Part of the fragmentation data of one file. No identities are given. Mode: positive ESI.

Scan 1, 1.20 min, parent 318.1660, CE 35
m/z 132.102   1.00 / 276.967   0.07 / 294.978   0.06.

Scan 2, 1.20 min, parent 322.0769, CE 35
m/z 130.050   1.00 / 234.043   0.05 / 260.059   0.10 / 304.048   0.06.

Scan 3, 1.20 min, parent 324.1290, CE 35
m/z 132.102   1.00 / 192.038   0.21 / 195.088   0.10 / 296.150   0.04.

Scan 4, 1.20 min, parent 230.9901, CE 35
m/z 70.065   0.27 / 71.069   0.13 / 116.071   0.06 / 124.076   0.07 / 125.079   0.09 / 142.086   0.69 / 143.089   1.00 / 170.081   0.07 / 171.084   0.10 / 184.061   0.14 / 184.097   0.07 / 184.108   0.11 / 185.095   0.37 / 186.022   0.06 / 186.113   0.16 / 196.986   0.05 / 200.103   0.06 / 203.994   0.09 / 205.002   0.05 / 205.992   0.07 / 212.055   0.10 / 212.092   0.19 / 212.128   0.13 / 213.163   0.06 / 214.071   0.09 / 214.107   0.10 / 216.984   0.07 / 225.989   0.05.

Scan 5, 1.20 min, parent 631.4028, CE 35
m/z 197.128   0.06 / 226.045   0.19 / 288.192   0.06 / 326.207   0.27 / 344.218   0.05 / 387.261   0.06 / 417.270   0.09 / 429.101   0.21 / 430.302   0.08 / 435.281   0.19 / 442.303   0.06 / 449.981   0.10 / 450.057   0.08 / 451.083   0.25 / 459.280   0.10 / 460.314   0.21 / 466.303   0.05 / 478.325   0.05 / 485.345   0.11 / 569.366   0.06 / 587.062   0.18 / 587.376   0.12 / 595.250   0.15 / 595.382   0.07 / 613.046   1.00 / 613.393   0.76 / 614.051   0.21 / 614.395   0.15.

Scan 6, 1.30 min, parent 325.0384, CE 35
m/z 165.055   0.05 / 174.014   1.00 / 182.081   0.11 / 192.038   0.10 / 194.081   0.05 / 280.118   0.14 / 298.128   0.04 / 308.113   0.37.

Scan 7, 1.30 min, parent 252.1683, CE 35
m/z 81.070   0.05 / 95.049   0.11 / 95.085   0.06 / 104.107   0.33 / 109.101   0.06 / 122.060   0.04 / 123.117   0.04 / 126.091   0.06 / 132.102   0.08 / 136.076   0.07 / 140.071   0.10 / 153.100   0.20 / 155.043   0.26 / 156.102   0.09 / 164.068   0.07 / 206.031   0.05 / 206.117   0.06 / 216.102   0.10 / 217.195   0.05 / 224.042   0.05 / 233.190   0.05 / 234.112   1.00 / 234.158   0.14 / 235.105   0.05 / 235.116   0.07 / 235.142   0.12 / 235.206   0.10 / 235.242   0.05.

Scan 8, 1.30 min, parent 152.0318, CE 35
m/z 89.060   0.06 / 110.035   0.06 / 110.060   1.00 / 124.076   0.10 / 124.087   0.04 / 133.101   0.05 / 134.060   0.12 / 134.096   0.04 / 152.032   0.05.

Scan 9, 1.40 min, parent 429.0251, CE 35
m/z 236.997   1.00 / 238.001   0.04 / 411.001   0.07.

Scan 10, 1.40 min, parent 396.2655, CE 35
m/z 154.086   0.44 / 172.097   0.44 / 192.123   0.06 / 197.128   0.28 / 215.139   1.00 / 216.143   0.09 / 219.967   0.05 / 221.972   0.04 / 261.123   0.05 / 263.160   0.30 / 289.199   0.04 / 290.207   0.13 / 302.207   0.04 / 305.992   0.06 / 306.202   0.52 / 307.205   0.05 / 310.720   0.44 / 311.222   0.12 / 315.239   0.04 / 331.971   0.09 / 333.250   0.05 / 349.982   0.15 / 365.739   0.06 / 373.737   0.04 / 387.260   0.18 / 387.762   0.05.

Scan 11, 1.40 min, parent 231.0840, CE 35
m/z 70.065   0.09 / 71.068   0.04 / 98.096   0.06 / 142.086   0.19 / 143.090   0.24 / 147.117   0.05 / 161.133   0.05 / 166.048   0.09 / 170.118   0.04 / 175.148   0.04 / 176.942   0.04 / 185.096   0.74 / 186.099   0.06 / 203.179   0.06 / 212.107   0.06 / 212.128   0.11 / 213.025   1.00 / 213.126   0.05 / 213.164   0.15 / 214.028   0.06 / 214.107   0.13 / 214.144   0.06.

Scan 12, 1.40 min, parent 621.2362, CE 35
m/z 201.087   0.08 / 217.082   0.08 / 288.119   0.15 / 316.114   0.19 / 334.124   0.08 / 389.167   0.07 / 399.151   0.09 / 405.161   0.28 / 417.161   0.67 / 418.164   0.05 / 514.177   0.11 / 532.188   1.00 / 533.191   0.12 / 585.214   0.09 / 603.225   0.22.

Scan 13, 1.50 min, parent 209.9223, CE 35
m/z 92.049   0.05 / 117.070   0.05 / 132.081   0.12 / 150.055   0.04 / 164.107   0.16 / 168.896   1.00 / 169.089   0.11 / 175.024   0.04 / 180.081   0.41 / 181.089   0.22 / 182.096   0.29 / 186.008   0.05 / 186.906   0.90 / 192.066   0.14 / 192.102   0.09 / 194.096   0.12 / 195.104   0.20.

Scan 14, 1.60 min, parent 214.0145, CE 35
m/z 126.982   0.07 / 136.037   1.00 / 154.123   0.07 / 169.990   0.06 / 170.025   0.37 / 196.133   0.19.

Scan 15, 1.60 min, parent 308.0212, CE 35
m/z 129.018   0.07 / 147.029   0.07 / 157.013   0.04 / 175.023   0.08 / 212.008   1.00 / 221.013   0.06.

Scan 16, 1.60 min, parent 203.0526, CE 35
m/z 60.044   0.40 / 70.065   0.11 / 85.028   0.39 / 102.091   0.54 / 114.055   0.12 / 114.971   0.13 / 126.055   0.24 / 129.941   0.16 / 138.055   0.10 / 143.031   0.40 / 144.065   0.10 / 145.049   0.40 / 154.086   0.13 / 156.066   0.22 / 156.102   0.37 / 156.175   0.16 / 157.076   1.00 / 158.080   0.11 / 158.118   0.13 / 166.086   0.17 / 168.066   0.17 / 175.123   0.09 / 184.061   0.21 / 184.097   0.21 / 184.133   0.14 / 185.042   0.12 / 185.133   0.11 / 186.076   0.33.

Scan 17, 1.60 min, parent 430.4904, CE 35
m/z 236.997   0.05 / 238.000   0.04 / 312.983   0.16 / 333.983   0.06 / 334.980   1.00 / 341.005   0.07 / 393.982   0.45 / 394.985   0.07 / 404.997   0.41 / 406.001   0.06 / 408.495   0.04 / 412.989   0.10 / 423.008   0.11.

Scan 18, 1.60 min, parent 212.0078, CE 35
m/z 176.015   0.10 / 180.000   0.06 / 189.005   1.00 / 191.002   0.11 / 198.010   0.09.

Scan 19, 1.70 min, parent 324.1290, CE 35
m/z 132.102   1.00 / 133.105   0.04.

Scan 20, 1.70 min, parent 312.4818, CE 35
m/z 149.023   0.06 / 201.955   0.31 / 206.999   0.04 / 209.998   0.05 / 216.002   0.33 / 219.966   1.00 / 220.969   0.06 / 222.988   0.38 / 224.985   0.07 / 225.975   0.16 / 231.993   0.08 / 238.967   0.25 / 242.995   0.05 / 245.991   0.15 / 247.972   0.07 / 250.990   0.07 / 257.247   0.08 / 258.980   0.06 / 266.989   0.08 / 267.985   0.97 / 269.000   0.06 / 289.981   0.10 / 290.988   0.06 / 293.946   0.06 / 294.116   0.43 / 294.978   0.04 / 295.118   0.05.

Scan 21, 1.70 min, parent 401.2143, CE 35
m/z 131.118   0.10 / 147.076   0.06 / 208.097   0.07 / 214.155   0.05 / 225.123   0.28 / 242.150   1.00 / 243.153   0.09 / 303.177   0.06 / 335.667   0.07 / 344.672   0.16 / 345.173   0.05 / 355.270   0.04 / 371.192   0.29 / 383.331   0.06 / 383.695   0.14 / 384.197   0.07 / 392.209   0.07 / 392.701   0.36 / 393.202   0.11.

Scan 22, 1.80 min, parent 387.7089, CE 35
m/z 141.102   0.06 / 169.097   0.07 / 186.124   1.00 / 187.127   0.07 / 214.119   0.55 / 215.122   0.04 / 334.136   0.06 / 335.187   0.16 / 335.690   0.04 / 342.213   0.06 / 349.677   0.04 / 356.684   0.04 / 358.190   0.04 / 365.198   0.05 / 370.190   0.26 / 370.682   0.29 / 371.184   0.11 / 378.703   0.73 / 379.196   0.76 / 379.697   0.15.

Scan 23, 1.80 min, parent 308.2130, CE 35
m/z 154.086   0.08 / 172.097   0.16 / 214.155   0.22 / 269.172   0.06 / 278.188   0.10 / 290.202   0.12 / 290.693   0.11 / 299.208   1.00 / 299.702   0.28 / 300.201   0.06.

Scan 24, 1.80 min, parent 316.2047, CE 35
m/z 154.086   0.30 / 172.097   0.62 / 173.100   0.04 / 191.139   0.06 / 194.134   0.08 / 197.128   0.10 / 211.028   0.07 / 228.123   0.15 / 230.981   0.05 / 245.150   1.00 / 246.153   0.10 / 248.992   0.23 / 252.170   0.05 / 253.174   0.05 / 255.018   0.09 / 260.059   0.05 / 263.160   0.14 / 267.002   0.06 / 273.028   0.07 / 280.962   0.06 / 283.938   0.08 / 298.176   0.04 / 299.007   0.14 / 307.199   0.48 / 307.701   0.12.

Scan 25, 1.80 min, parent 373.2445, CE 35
m/z 154.086   0.28 / 197.128   0.39 / 270.181   0.14 / 288.192   0.28 / 296.705   0.07 / 318.707   0.08 / 327.713   1.00 / 328.214   0.29 / 328.716   0.04 / 364.239   0.34 / 364.732   0.19 / 365.232   0.05 / 367.234   0.11.

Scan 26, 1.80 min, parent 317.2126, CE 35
m/z 154.086   0.30 / 172.097   1.00 / 173.100   0.07 / 232.170   0.04 / 245.150   0.04 / 263.160   0.52 / 264.163   0.05 / 307.199   0.06 / 307.700   0.05 / 308.207   0.05.

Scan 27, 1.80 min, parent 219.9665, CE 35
m/z 201.956   0.34 / 202.895   0.02 / 219.966   1.00.

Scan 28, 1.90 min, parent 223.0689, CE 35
m/z 152.032   1.00 / 182.962   0.05 / 200.972   0.14 / 201.087   0.13 / 204.102   0.05 / 205.059   0.06 / 205.097   0.11.

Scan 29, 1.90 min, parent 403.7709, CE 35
m/z 135.113   0.06 / 154.086   0.09 / 171.113   0.05 / 172.097   0.08 / 197.128   0.05 / 232.165   0.07 / 288.192   0.10 / 309.712   0.10 / 318.226   0.04 / 327.713   0.10 / 328.214   0.05 / 331.234   0.46 / 332.237   0.06 / 336.718   0.27 / 337.220   0.07 / 367.234   0.07 / 373.244   0.44 / 373.746   0.15 / 382.250   0.13 / 382.751   0.05 / 385.244   1.00 / 385.346   0.05 / 386.249   0.19 / 394.766   0.97 / 395.260   0.56 / 395.760   0.16.

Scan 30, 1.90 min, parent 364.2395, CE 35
m/z 154.086   0.74 / 172.097   0.25 / 196.145   0.15 / 197.128   0.75 / 215.139   0.16 / 227.139   0.19 / 245.150   0.08 / 256.166   0.08 / 270.181   0.30 / 271.187   0.06 / 274.945   0.09 / 287.700   0.17 / 288.190   0.26 / 292.710   0.19 / 292.956   0.07 / 318.708   0.41 / 319.210   0.15 / 324.157   0.06 / 327.713   0.74 / 328.214   0.28 / 336.717   0.24 / 343.234   0.12 / 345.999   0.11 / 347.123   0.54 / 354.742   0.11 / 355.234   1.00 / 355.735   0.31 / 356.242   0.17.
